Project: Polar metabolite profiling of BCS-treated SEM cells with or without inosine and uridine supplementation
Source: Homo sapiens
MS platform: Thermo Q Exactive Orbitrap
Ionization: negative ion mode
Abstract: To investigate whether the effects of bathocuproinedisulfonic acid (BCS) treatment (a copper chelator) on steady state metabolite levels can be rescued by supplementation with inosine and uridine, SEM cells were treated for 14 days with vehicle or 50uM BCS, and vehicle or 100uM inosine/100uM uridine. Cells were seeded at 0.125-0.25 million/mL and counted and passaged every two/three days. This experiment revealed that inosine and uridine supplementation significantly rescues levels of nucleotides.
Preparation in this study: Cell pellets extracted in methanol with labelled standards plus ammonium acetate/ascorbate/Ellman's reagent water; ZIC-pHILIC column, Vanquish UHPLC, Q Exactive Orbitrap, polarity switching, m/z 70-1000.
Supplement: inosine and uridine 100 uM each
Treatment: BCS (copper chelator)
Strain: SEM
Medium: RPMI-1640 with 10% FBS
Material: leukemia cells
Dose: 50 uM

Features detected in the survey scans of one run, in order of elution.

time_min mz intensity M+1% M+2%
14.56 217.977 2.9e4 - -
14.56 257.031 2.8e4 - -
14.56 130.052 2.2e4 - -
14.56 153.994 2.1e4 - -
14.59 492.932 3.0e4 - -
14.61 219.042 3.5e4 - -
14.61 233.031 3.3e4 - -
14.61 383.967 3.0e4 - -
14.61 197.997 2.9e4 - -
14.61 156.003 2.8e4 - -
14.61 184.026 2.5e4 - -
14.61 341.072 2.4e4 - -
14.61 150.003 2.3e4 - -
14.61 156.945 2.1e4 - -
14.63 332.062 1.2e5 - -
14.63 207.016 1.1e5 - -
14.63 210.973 9.6e4 - -
14.63 175.034 8.7e4 - -
14.63 175.018 7.8e4 - -
14.63 157.015 7.4e4 - -
14.63 175.020 5.9e4 - -
14.63 335.043 5.5e4 - -
14.63 302.052 5.5e4 - -
14.63 175.087 4.3e4 - -
14.63 363.038 4.2e4 - -
14.63 265.020 4.0e4 - -
14.63 174.963 3.9e4 - -
14.63 215.020 2.7e4 - -
14.63 144.977 2.5e4 - -
14.63 216.052 2.2e4 - -
14.63 194.047 2.0e4 - -
14.65 381.970 1.5e5 - -
14.65 230.980 5.8e4 - -
14.65 241.218 3.5e4 - -
14.65 350.861 3.3e4 - -
14.65 221.083 3.0e4 - -
14.65 225.005 2.7e4 - -
14.65 445.062 2.6e4 - -
14.65 419.047 2.3e4 - -
14.65 360.971 2.1e4 - -
